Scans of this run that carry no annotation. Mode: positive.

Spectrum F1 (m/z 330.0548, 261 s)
m_z <- c(107.088, 112.999, 156.021, 161.041, 173.055, 215.100, 218.022, 231.085, 233.029, 240.013)
abundance <- c(446, 659, 524, 669, 999, 388, 485, 582, 446, 427)

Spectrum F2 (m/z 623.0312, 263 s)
m_z <- c(156.075, 311.081, 312.087, 393.976, 413.987, 415.975, 476.005, 540.003, 558.021, 623.034)
abundance <- c(214, 999, 365, 221, 192, 194, 169, 305, 274, 647)

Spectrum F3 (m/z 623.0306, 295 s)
m_z <- c(353.949, 391.964, 413.974, 455.985, 475.994, 477.991, 540.007, 541.005, 558.020, 623.030)
abundance <- c(154, 159, 169, 334, 418, 240, 999, 154, 297, 868)

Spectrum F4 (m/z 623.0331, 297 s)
m_z <- c(149.010, 188.972, 289.940, 292.935, 333.952, 395.979, 475.996, 477.988, 540.003, 623.033)
abundance <- c(168, 175, 193, 168, 237, 173, 403, 401, 725, 999)

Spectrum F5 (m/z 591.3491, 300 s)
m_z <- c(117.072, 155.088, 191.088, 233.131, 234.134, 278.191, 279.193, 280.199)
abundance <- c(23, 26, 27, 188, 33, 999, 230, 33)

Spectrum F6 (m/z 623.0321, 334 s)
m_z <- c(322.107, 351.959, 413.970, 455.986, 475.988, 477.985, 540.007, 558.020, 621.417, 623.031)
abundance <- c(586, 294, 532, 459, 371, 875, 838, 368, 351, 999)

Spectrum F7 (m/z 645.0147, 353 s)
m_z <- c(94.133, 268.096, 269.097, 305.120, 313.999, 314.139, 336.120, 337.125, 489.670, 489.705)
abundance <- c(39, 661, 131, 43, 50, 114, 999, 62, 40, 39)

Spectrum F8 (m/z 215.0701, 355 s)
m_z <- c(93.060, 96.089, 104.078, 111.041, 167.067, 183.097, 184.112, 212.012, 212.108, 213.117)
abundance <- c(154, 148, 212, 193, 218, 177, 999, 206, 780, 231)

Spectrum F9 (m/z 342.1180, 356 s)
m_z <- c(98.988, 172.110, 210.094, 212.105, 258.086, 268.097, 268.170, 269.101, 328.098, 340.129)
abundance <- c(68, 163, 67, 101, 115, 999, 76, 287, 68, 77)

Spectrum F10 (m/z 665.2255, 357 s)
m_z <- c(276.822, 333.106, 336.122, 337.120, 352.095, 353.098, 354.101, 390.109, 490.177, 508.970)
abundance <- c(54, 44, 61, 117, 999, 324, 43, 46, 50, 42)

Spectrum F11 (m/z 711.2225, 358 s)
m_z <- c(262.752, 268.100, 336.121, 337.119, 380.992, 398.091, 399.093, 400.095, 416.101, 417.110)
abundance <- c(74, 83, 202, 66, 62, 999, 183, 89, 662, 145)

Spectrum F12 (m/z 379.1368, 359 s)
m_z <- c(268.099, 305.079, 314.086, 319.100, 328.103, 333.110, 334.113, 336.122, 337.125, 342.119)
abundance <- c(167, 79, 129, 97, 160, 196, 112, 999, 183, 124)

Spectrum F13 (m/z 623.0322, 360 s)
m_z <- c(313.130, 314.151, 331.953, 373.963, 455.988, 477.991, 540.009, 541.009, 558.017, 623.037)
abundance <- c(199, 173, 165, 216, 242, 386, 999, 185, 271, 479)

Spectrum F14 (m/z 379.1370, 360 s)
m_z <- c(268.094, 269.115, 308.085, 314.093, 319.094, 328.099, 336.122, 337.125, 338.126, 342.114)
abundance <- c(59, 41, 70, 59, 54, 109, 999, 231, 42, 47)

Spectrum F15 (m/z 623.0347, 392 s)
m_z <- c(103.008, 206.982, 309.952, 477.995, 508.682, 540.002, 541.013, 558.019, 621.415, 623.035)
abundance <- c(252, 264, 339, 268, 230, 999, 255, 467, 264, 579)

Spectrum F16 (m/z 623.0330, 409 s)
m_z <- c(226.976, 286.940, 415.970, 437.983, 455.987, 475.993, 477.992, 540.008, 558.013, 623.031)
abundance <- c(96, 108, 223, 93, 119, 122, 230, 999, 167, 286)

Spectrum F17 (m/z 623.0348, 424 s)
m_z <- c(212.914, 248.919, 289.951, 331.951, 477.992, 478.995, 540.008, 541.023, 621.408, 623.034)
abundance <- c(296, 382, 450, 622, 827, 300, 720, 450, 403, 999)

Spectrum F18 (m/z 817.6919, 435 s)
m_z <- c(184.073, 185.070, 264.275, 304.905, 398.993, 401.881, 452.725, 563.490, 675.627, 750.977)
abundance <- c(999, 171, 79, 87, 82, 96, 88, 82, 90, 88)

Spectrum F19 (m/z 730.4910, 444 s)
m_z <- c(125.002, 184.074, 233.172, 244.871, 285.270, 385.263, 457.065, 463.903, 630.927, 730.498)
abundance <- c(203, 999, 102, 102, 98, 107, 98, 100, 98, 98)

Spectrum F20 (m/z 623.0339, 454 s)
m_z <- c(269.948, 309.948, 393.961, 413.978, 455.987, 477.994, 540.005, 540.075, 558.016, 623.029)
abundance <- c(291, 367, 337, 261, 291, 677, 963, 276, 340, 999)

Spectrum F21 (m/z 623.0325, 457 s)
m_z <- c(115.046, 245.936, 349.963, 538.929, 540.003, 558.033, 603.184, 619.436, 620.442, 623.031)
abundance <- c(209, 238, 387, 225, 964, 336, 235, 317, 222, 999)

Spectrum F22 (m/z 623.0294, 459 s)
m_z <- c(163.007, 264.270, 282.273, 393.970, 477.980, 540.006, 558.014, 619.444, 621.454, 623.035)
abundance <- c(254, 309, 273, 250, 337, 927, 436, 273, 266, 999)

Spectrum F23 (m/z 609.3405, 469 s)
m_z <- c(104.110, 199.052, 210.974, 252.804, 265.164, 316.792, 366.131, 468.397, 470.063, 609.340)
abundance <- c(97, 84, 85, 113, 82, 89, 114, 101, 82, 999)

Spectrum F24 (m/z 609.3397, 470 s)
m_z <- c(147.075, 157.127, 177.126, 184.073, 199.032, 200.916, 208.969, 438.379, 560.384, 609.344)
abundance <- c(61, 58, 63, 111, 60, 63, 69, 63, 69, 999)

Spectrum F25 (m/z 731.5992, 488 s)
m_z <- c(81.091, 125.002, 184.075, 185.082, 204.090, 353.205, 550.471, 610.509, 633.592, 654.384)
abundance <- c(70, 66, 999, 98, 123, 67, 70, 65, 107, 67)

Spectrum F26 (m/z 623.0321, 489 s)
m_z <- c(103.006, 264.268, 330.943, 393.973, 413.977, 475.998, 477.989, 540.005, 558.017, 623.037)
abundance <- c(228, 417, 260, 577, 402, 362, 710, 999, 468, 525)

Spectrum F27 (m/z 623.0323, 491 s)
m_z <- c(229.925, 351.980, 393.967, 413.973, 415.982, 455.985, 477.987, 540.007, 541.004, 623.033)
abundance <- c(387, 416, 682, 427, 381, 451, 623, 988, 468, 999)

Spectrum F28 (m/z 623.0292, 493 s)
m_z <- c(264.266, 395.977, 413.981, 457.980, 475.986, 477.991, 540.007, 541.009, 558.022, 623.031)
abundance <- c(533, 366, 389, 407, 475, 488, 995, 348, 511, 999)

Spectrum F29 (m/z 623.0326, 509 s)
m_z <- c(226.970, 247.929, 264.272, 476.004, 477.990, 517.562, 540.003, 558.015, 604.605, 623.036)
abundance <- c(274, 417, 604, 426, 374, 356, 887, 504, 274, 999)

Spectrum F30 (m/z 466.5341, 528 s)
m_z <- c(109.064, 125.005, 163.078, 194.044, 208.036, 243.287, 255.993, 364.202, 455.274, 466.536)
abundance <- c(177, 126, 177, 119, 119, 122, 133, 142, 117, 999)

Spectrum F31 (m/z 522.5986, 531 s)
m_z <- c(123.125, 123.856, 184.075, 244.053, 270.280, 279.182, 286.308, 379.317, 517.557, 522.599)
abundance <- c(140, 120, 117, 97, 101, 105, 89, 113, 109, 999)

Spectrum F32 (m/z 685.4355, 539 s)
m_z <- c(164.008, 184.073, 254.269, 264.258, 276.263, 309.294, 325.269, 429.279, 608.382, 685.434)
abundance <- c(103, 119, 115, 127, 107, 105, 103, 107, 137, 999)

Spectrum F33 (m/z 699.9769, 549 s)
m_z <- c(124.998, 157.100, 184.075, 283.255, 291.219, 325.268, 338.284, 339.295, 342.778, 472.864)
abundance <- c(105, 108, 999, 100, 148, 120, 126, 197, 106, 103)

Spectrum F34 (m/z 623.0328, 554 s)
m_z <- c(105.985, 198.870, 252.267, 264.268, 297.690, 475.991, 476.047, 540.009, 621.379, 623.031)
abundance <- c(382, 412, 547, 400, 494, 605, 429, 999, 406, 600)

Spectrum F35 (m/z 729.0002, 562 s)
m_z <- c(157.103, 175.129, 184.074, 589.518, 589.553, 591.539, 685.438, 686.439, 725.544, 728.999)
abundance <- c(37, 59, 999, 57, 43, 51, 230, 72, 42, 49)

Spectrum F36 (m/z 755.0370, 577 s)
m_z <- c(104.109, 117.092, 157.103, 175.132, 184.073, 186.124, 233.174, 244.161, 291.217, 302.207)
abundance <- c(59, 185, 58, 230, 999, 109, 203, 105, 104, 69)

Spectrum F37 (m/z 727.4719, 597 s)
m_z <- c(87.045, 117.091, 184.075, 200.121, 229.138, 666.484, 685.437, 686.438, 725.553, 727.465)
abundance <- c(289, 409, 999, 467, 280, 254, 616, 333, 615, 289)

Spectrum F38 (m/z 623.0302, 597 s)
m_z <- c(109.103, 252.268, 264.270, 415.975, 475.996, 477.984, 540.007, 558.020, 619.372, 623.035)
abundance <- c(376, 493, 999, 564, 380, 585, 677, 514, 360, 773)

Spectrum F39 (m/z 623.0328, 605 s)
m_z <- c(95.049, 264.266, 268.980, 413.973, 458.008, 477.984, 540.006, 540.081, 620.367, 623.032)
abundance <- c(322, 878, 318, 504, 345, 500, 827, 360, 444, 999)

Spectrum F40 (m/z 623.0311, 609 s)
m_z <- c(252.281, 264.269, 265.271, 283.289, 458.001, 477.990, 540.005, 558.016, 621.372, 623.035)
abundance <- c(365, 501, 431, 327, 365, 692, 964, 466, 319, 999)

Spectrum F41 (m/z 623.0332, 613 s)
m_z <- c(264.267, 265.275, 269.937, 477.990, 540.010, 558.016, 559.030, 620.360, 621.417, 623.036)
abundance <- c(965, 439, 415, 396, 777, 444, 449, 627, 434, 999)

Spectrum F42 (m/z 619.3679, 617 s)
m_z <- c(135.120, 252.270, 264.266, 267.941, 309.969, 415.982, 477.992, 540.003, 617.473, 619.359)
abundance <- c(177, 146, 532, 180, 149, 146, 462, 439, 177, 999)

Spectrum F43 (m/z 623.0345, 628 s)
m_z <- c(125.990, 232.929, 264.267, 265.277, 309.318, 393.976, 476.009, 540.005, 620.392, 623.032)
abundance <- c(423, 288, 790, 314, 275, 331, 318, 999, 353, 554)

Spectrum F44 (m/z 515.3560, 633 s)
m_z <- c(101.074, 121.097, 171.050, 208.889, 233.102, 271.225, 286.900, 408.785, 513.531, 515.352)
abundance <- c(173, 157, 130, 185, 133, 192, 133, 154, 142, 999)

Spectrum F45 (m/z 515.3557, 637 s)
m_z <- c(222.159, 256.264, 257.312, 310.319, 315.160, 330.372, 336.803, 469.314, 512.566, 515.355)
abundance <- c(161, 159, 187, 189, 142, 149, 217, 140, 236, 999)

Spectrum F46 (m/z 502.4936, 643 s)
m_z <- c(87.049, 136.122, 193.198, 208.888, 252.225, 291.192, 306.897, 400.256, 457.283, 500.524)
abundance <- c(626, 797, 616, 717, 605, 555, 575, 656, 999, 646)

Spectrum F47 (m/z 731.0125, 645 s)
m_z <- c(157.122, 158.125, 184.075, 185.076, 264.181, 291.216, 522.461, 589.580, 674.613, 728.469)
abundance <- c(132, 165, 999, 164, 102, 150, 102, 152, 105, 152)

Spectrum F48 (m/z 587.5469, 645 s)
m_z <- c(117.091, 141.001, 283.168, 310.319, 540.554, 554.357, 566.882, 573.489, 584.572, 587.549)
abundance <- c(97, 67, 74, 94, 70, 81, 67, 65, 89, 999)

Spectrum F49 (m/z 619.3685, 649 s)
m_z <- c(107.973, 123.048, 264.270, 413.347, 490.300, 539.999, 573.359, 616.591, 617.411, 619.363)
abundance <- c(187, 184, 164, 174, 256, 343, 218, 266, 274, 999)

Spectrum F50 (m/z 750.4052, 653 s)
m_z <- c(184.073, 497.345, 570.537, 605.550, 606.549, 709.382, 710.382, 711.388, 712.385, 747.481)
abundance <- c(218, 114, 112, 107, 155, 999, 268, 426, 150, 150)

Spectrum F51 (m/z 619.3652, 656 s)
m_z <- c(250.244, 264.270, 284.823, 539.999, 561.533, 615.589, 616.560, 616.577, 616.639, 619.368)
abundance <- c(208, 211, 234, 442, 237, 298, 215, 247, 211, 999)

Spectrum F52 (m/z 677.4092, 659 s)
m_z <- c(96.106, 117.089, 179.191, 189.112, 219.209, 242.302, 495.269, 551.344, 560.516, 677.408)
abundance <- c(162, 175, 142, 175, 145, 157, 213, 188, 137, 999)

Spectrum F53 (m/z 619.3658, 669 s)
m_z <- c(262.255, 264.266, 333.192, 413.980, 478.005, 540.001, 554.961, 559.715, 616.213, 619.366)
abundance <- c(186, 392, 219, 199, 259, 388, 196, 202, 216, 999)

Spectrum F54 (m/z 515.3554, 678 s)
m_z <- c(256.259, 319.789, 381.795, 467.959, 469.319, 471.323, 473.033, 513.416, 513.518, 515.351)
abundance <- c(136, 141, 131, 127, 145, 129, 134, 129, 216, 999)

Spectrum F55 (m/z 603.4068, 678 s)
m_z <- c(118.093, 158.166, 203.126, 243.861, 264.262, 283.199, 487.338, 601.437, 601.534, 603.407)
abundance <- c(175, 149, 147, 147, 156, 149, 158, 199, 491, 999)

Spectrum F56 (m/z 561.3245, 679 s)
m_z <- c(185.150, 242.293, 282.280, 310.317, 515.319, 558.551, 559.303, 559.385, 559.518, 561.324)
abundance <- c(150, 138, 474, 194, 392, 186, 181, 662, 795, 999)

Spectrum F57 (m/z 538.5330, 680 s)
m_z <- c(145.911, 264.273, 265.270, 281.299, 282.280, 283.279, 299.309, 311.295, 408.785, 536.583)
abundance <- c(130, 279, 176, 137, 999, 269, 256, 182, 159, 681)

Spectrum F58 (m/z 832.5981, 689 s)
m_z <- c(176.056, 184.076, 282.279, 397.029, 563.465, 675.061, 747.498, 773.598, 789.602, 832.594)
abundance <- c(351, 551, 351, 333, 382, 351, 375, 321, 327, 999)

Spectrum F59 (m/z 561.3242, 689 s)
m_z <- c(184.890, 196.898, 216.998, 364.323, 476.497, 507.284, 515.311, 559.378, 559.520, 561.327)
abundance <- c(116, 146, 116, 116, 125, 127, 127, 644, 999, 651)

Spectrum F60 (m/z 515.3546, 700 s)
m_z <- c(162.046, 256.265, 274.275, 363.789, 408.793, 411.260, 425.162, 469.300, 513.556, 515.358)
abundance <- c(133, 296, 221, 129, 112, 110, 121, 157, 172, 999)

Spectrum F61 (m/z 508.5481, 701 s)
m_z <- c(116.110, 174.982, 256.262, 257.274, 284.284, 415.795, 464.521, 469.378, 470.374, 508.546)
abundance <- c(141, 112, 129, 158, 110, 124, 129, 242, 114, 999)

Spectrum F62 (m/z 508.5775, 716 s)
m_z <- c(89.076, 136.037, 254.281, 256.268, 256.309, 264.966, 406.801, 442.304, 464.514, 508.581)
abundance <- c(90, 72, 123, 78, 76, 70, 70, 76, 74, 999)

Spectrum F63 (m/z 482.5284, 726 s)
m_z <- c(111.081, 226.251, 229.234, 257.264, 301.185, 321.252, 440.338, 480.529, 480.546, 482.526)
abundance <- c(138, 290, 147, 163, 145, 167, 149, 584, 553, 999)

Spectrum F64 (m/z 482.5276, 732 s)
m_z <- c(215.175, 218.773, 254.283, 255.292, 256.265, 282.317, 364.254, 480.514, 480.549, 482.529)
abundance <- c(163, 163, 201, 208, 160, 198, 175, 442, 999, 997)

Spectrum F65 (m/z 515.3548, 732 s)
m_z <- c(103.950, 216.919, 257.267, 268.293, 283.261, 385.080, 494.414, 512.506, 513.496, 515.353)
abundance <- c(147, 222, 158, 142, 356, 136, 165, 189, 227, 999)

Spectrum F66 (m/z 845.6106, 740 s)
m_z <- c(200.120, 216.923, 279.090, 297.091, 344.928, 723.511, 785.595, 842.644, 843.656, 845.616)
abundance <- c(81, 88, 83, 161, 84, 83, 95, 146, 238, 999)

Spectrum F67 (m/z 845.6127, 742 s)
m_z <- c(279.088, 297.100, 310.316, 465.322, 622.389, 668.526, 721.477, 785.574, 824.045, 845.609)
abundance <- c(75, 124, 89, 87, 76, 75, 76, 80, 78, 999)

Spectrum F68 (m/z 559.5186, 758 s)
m_z <- c(106.955, 191.071, 256.818, 282.270, 299.856, 304.305, 330.850, 353.124, 459.672, 559.517)
abundance <- c(147, 114, 121, 138, 114, 121, 167, 116, 130, 999)

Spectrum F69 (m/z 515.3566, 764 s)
m_z <- c(178.208, 216.934, 228.151, 249.110, 256.267, 283.267, 411.268, 469.309, 513.404, 515.356)
abundance <- c(114, 116, 125, 127, 166, 221, 118, 163, 121, 999)

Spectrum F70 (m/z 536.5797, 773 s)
m_z <- c(226.929, 256.264, 264.270, 282.281, 283.285, 284.297, 313.350, 381.805, 534.479, 536.582)
abundance <- c(133, 131, 242, 141, 170, 158, 129, 127, 125, 999)

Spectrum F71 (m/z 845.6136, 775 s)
m_z <- c(87.047, 203.128, 259.152, 280.090, 329.272, 395.183, 644.630, 722.472, 736.186, 845.611)
abundance <- c(197, 183, 180, 260, 231, 183, 171, 168, 166, 999)

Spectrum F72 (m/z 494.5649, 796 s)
m_z <- c(121.112, 231.783, 242.249, 271.326, 275.068, 276.266, 304.772, 357.924, 399.787, 494.566)
abundance <- c(68, 56, 54, 62, 55, 61, 55, 55, 59, 999)

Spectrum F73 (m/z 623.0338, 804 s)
m_z <- c(311.935, 349.966, 393.972, 413.249, 475.993, 477.986, 507.352, 540.005, 558.020, 623.032)
abundance <- c(248, 343, 382, 287, 291, 630, 258, 989, 787, 999)

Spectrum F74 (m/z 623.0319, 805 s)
m_z <- c(125.987, 184.137, 246.931, 393.961, 417.179, 455.991, 475.996, 477.990, 540.004, 623.031)
abundance <- c(141, 155, 157, 170, 183, 279, 227, 407, 999, 401)

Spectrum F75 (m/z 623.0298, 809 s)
m_z <- c(311.950, 331.953, 351.956, 393.965, 394.969, 413.985, 477.988, 540.006, 558.020, 623.034)
abundance <- c(332, 348, 435, 492, 300, 308, 863, 999, 755, 823)

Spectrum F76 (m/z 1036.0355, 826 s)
m_z <- c(115.037, 786.611, 807.295, 827.023, 844.597, 893.725, 915.584, 943.991, 944.116, 944.999)
abundance <- c(261, 125, 136, 160, 158, 121, 119, 999, 110, 596)

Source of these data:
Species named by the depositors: Homo sapiens
Acquired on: maXis
Preparation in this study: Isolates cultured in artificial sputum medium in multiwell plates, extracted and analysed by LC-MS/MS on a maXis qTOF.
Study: CF Strains ASM Media
